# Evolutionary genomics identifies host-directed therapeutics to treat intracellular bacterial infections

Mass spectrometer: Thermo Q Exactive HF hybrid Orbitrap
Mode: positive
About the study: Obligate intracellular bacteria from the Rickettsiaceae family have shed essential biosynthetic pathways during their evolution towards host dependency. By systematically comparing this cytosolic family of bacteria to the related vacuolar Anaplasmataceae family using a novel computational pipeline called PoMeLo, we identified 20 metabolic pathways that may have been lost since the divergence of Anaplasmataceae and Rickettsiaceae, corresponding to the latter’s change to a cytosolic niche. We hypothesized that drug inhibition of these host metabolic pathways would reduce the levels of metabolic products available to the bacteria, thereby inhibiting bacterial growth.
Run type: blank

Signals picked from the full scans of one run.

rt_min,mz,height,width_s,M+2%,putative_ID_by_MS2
10.22,100.0757,2.1e6,19,-,
10.23,146.1651,2.3e6,7,-,spermidine; C7H19N3 [M+H]+
10.27,598.0678,5.8e6,3,5,C15H26N3O18P2+
10.30,118.0651,5.3e6,7,-,
10.31,106.0862,1.7e6,13,-,
10.36,100.0757,2.0e6,6,-,
10.40,118.0651,5.0e6,3,-,
10.46,146.1651,2.4e6,23,-,spermidine; C7H19N3 [M+H]+
10.47,84.9597,1.4e6,16,-,
10.50,125.9862,5.2e6,6,1,
10.51,118.0651,5.4e6,7,-,
10.51,167.0128,4.8e6,15,-,
10.53,125.9862,4.7e6,12,-,
10.56,95.0491,1.6e6,10,-,C6H7O+
10.64,100.0757,2.2e6,7,-,
10.65,118.0651,5.5e6,5,-,
10.68,95.0493,1.6e6,2,-,C6H7O+
10.71,123.0552,3.3e6,60,-,Nicotinamide; C6H6N2O [M+H]+
10.76,125.9862,1.8e6,6,-,
10.77,118.0651,5.2e6,4,-,
10.81,95.0491,1.8e6,6,-,C6H7O+
10.82,118.0651,5.2e6,3,-,
10.86,118.0651,5.2e6,5,-,
10.89,141.9585,1.3e6,57,-,
10.91,88.0757,1.4e6,20,-,C4H10NO+
10.95,118.0651,5.5e6,5,-,
10.95,95.0491,2.0e6,9,-,C6H7O+
10.99,118.0651,5.4e6,3,-,
10.99,95.0491,2.1e6,8,-,C6H7O+
11.06,100.0757,2.2e6,12,-,
11.08,61.0398,1.4e6,10,-,
11.09,88.0757,1.5e6,5,-,C4H10NO+
11.10,100.0757,2.1e6,7,-,
11.13,95.0491,2.1e6,6,-,C6H7O+
11.17,88.0757,1.7e6,4,-,C4H10NO+
11.18,95.0491,2.1e6,5,-,C6H7O+
11.19,158.0270,5.5e6,90,-,
11.21,118.0651,5.5e6,5,-,
11.23,100.0757,2.1e6,1,-,
11.24,88.0757,1.7e6,4,-,C4H10NO+
11.25,100.0757,2.1e6,7,-,
11.29,95.0491,2.2e6,6,-,C6H7O+
11.33,118.0651,5.4e6,7,-,
11.33,100.0757,2.3e6,7,-,
11.34,88.0757,2.1e6,7,-,C4H10NO+
11.37,141.9585,1.7e6,26,-,
11.41,100.0757,2.5e6,9,-,
11.41,106.0862,1.9e6,87,-,C4H12NO2+
11.42,95.0491,2.4e6,3,-,C6H7O+
11.43,118.0651,5.5e6,4,-,
11.45,95.0491,2.4e6,5,-,C6H7O+
11.45,88.0757,2.0e6,7,-,C4H10NO+
11.50,141.0004,3.6e6,120,-,
11.51,141.9585,1.8e6,12,-,
11.54,118.0651,5.3e6,6,-,
11.54,95.0491,2.7e6,5,-,C6H7O+
11.55,100.0759,2.0e6,2,-,
11.56,61.0398,1.6e6,18,-,
11.60,95.0491,2.5e6,4,-,C6H7O+
11.61,88.0757,2.4e6,9,-,C4H10NO+
11.62,118.0651,5.5e6,4,-,
11.62,123.0552,4.2e6,53,-,Nicotinamide; C6H6N2O [M+H]+
11.67,95.0491,2.5e6,3,-,C6H7O+
11.67,88.0757,2.3e6,5,-,C4H10NO+
11.67,100.0757,2.2e6,3,-,
11.72,95.0491,2.5e6,5,-,C6H7O+
11.73,118.0651,5.1e6,2,-,
11.73,141.9585,2.0e6,23,-,
11.76,118.0651,5.2e6,3,-,
11.76,100.0757,2.4e6,6,-,
11.77,88.0757,2.1e6,6,-,C4H10NO+
11.77,61.0398,1.6e6,2,-,
11.81,100.0757,2.2e6,4,-,
11.83,118.0651,5.2e6,3,-,
11.85,100.0757,2.2e6,5,-,
11.86,118.0651,5.5e6,7,-,
11.90,88.0757,1.9e6,3,-,C4H10NO+
11.94,88.0757,1.9e6,2,-,C4H10NO+
11.94,61.0398,1.7e6,3,-,
